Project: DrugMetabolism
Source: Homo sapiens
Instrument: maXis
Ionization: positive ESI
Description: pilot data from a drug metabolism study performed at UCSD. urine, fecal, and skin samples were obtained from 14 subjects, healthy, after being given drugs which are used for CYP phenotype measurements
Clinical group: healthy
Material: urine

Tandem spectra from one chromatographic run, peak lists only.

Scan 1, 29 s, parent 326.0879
123.0616 5
131.0291 7
133.0804 9
134.9929 7
150.0286 6
150.0522 56
151.0564 9
159.0246 6
184.0275 8
188.9787 7
206.0511 8
208.9989 7
215.0512 7
227.1258 7
238.9671 8
246.9850 9
252.9083 13
274.9233 10
293.0821 7
305.9700 8
306.1182 6
309.8824 7
324.1530 8
326.0905 100

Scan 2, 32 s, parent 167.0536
84.9543 14
85.0194 4
124.0469 12
125.0537 4
125.9800 11
143.0598 4
148.0346 4
149.0459 3
150.0278 3
151.0034 5
151.0712 8
167.0527 100

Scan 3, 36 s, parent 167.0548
84.9562 10
99.0113 5
102.9653 5
122.0561 6
124.0465 7
125.9847 4
128.0167 4
143.9934 5
150.0143 4
152.0669 4
157.0063 3
167.0542 100

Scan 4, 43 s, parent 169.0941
98.0539 8
129.0199 11
130.0054 8
134.9353 8
134.9961 5
148.0286 14
152.0985 7
169.0962 100

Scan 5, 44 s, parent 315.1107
105.0305 13
149.0565 100
150.0577 10
274.9019 4
292.9327 3

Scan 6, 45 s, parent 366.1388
122.0665 17
163.0302 19
215.0172 24
243.0845 13
255.9135 16
260.9548 18
305.2375 14
306.9825 13
324.8915 12
325.0123 27
342.9019 24
359.0339 21
364.1674 23
366.1399 100

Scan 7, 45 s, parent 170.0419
94.0254 7
95.0074 68
96.0135 7
99.0403 7
109.0950 12
111.0035 5
111.0766 7
119.9146 7
124.0347 97
124.1056 10
151.0145 5
151.0718 10
152.0307 36
155.0352 8
170.0425 100

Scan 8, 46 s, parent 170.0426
78.0111 4
81.0626 4
83.0442 3
94.0156 4
95.0072 69
96.0116 3
124.0350 100
125.0391 8
125.9800 4
142.0421 4
152.0306 33
153.0314 5
155.9776 4
170.0417 78

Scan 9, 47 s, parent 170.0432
79.0475 4
95.0070 100
95.0974 3
96.0202 4
123.9903 3
124.0348 78
125.0372 18
128.9474 4
128.9831 4
141.0693 3
152.0335 59
152.0942 4
153.0344 5
155.0428 4
158.0042 5
159.0158 6
170.0419 95

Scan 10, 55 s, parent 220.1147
84.9511 7
90.0503 38
91.0537 5
105.0307 10
120.9629 8
135.1156 7
136.9349 11
160.1003 9
175.0064 8
175.0867 5
177.9420 13
184.0971 17
195.9706 7
202.1108 29
218.1276 6
220.1178 100

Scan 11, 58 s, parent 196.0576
102.9438 4
113.9796 4
120.0400 19
121.0245 100
121.0452 6
122.0269 11
136.9258 4
154.9374 5
172.9503 5
196.0611 4

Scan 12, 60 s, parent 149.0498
105.0286 100
116.4792 36
130.5220 53
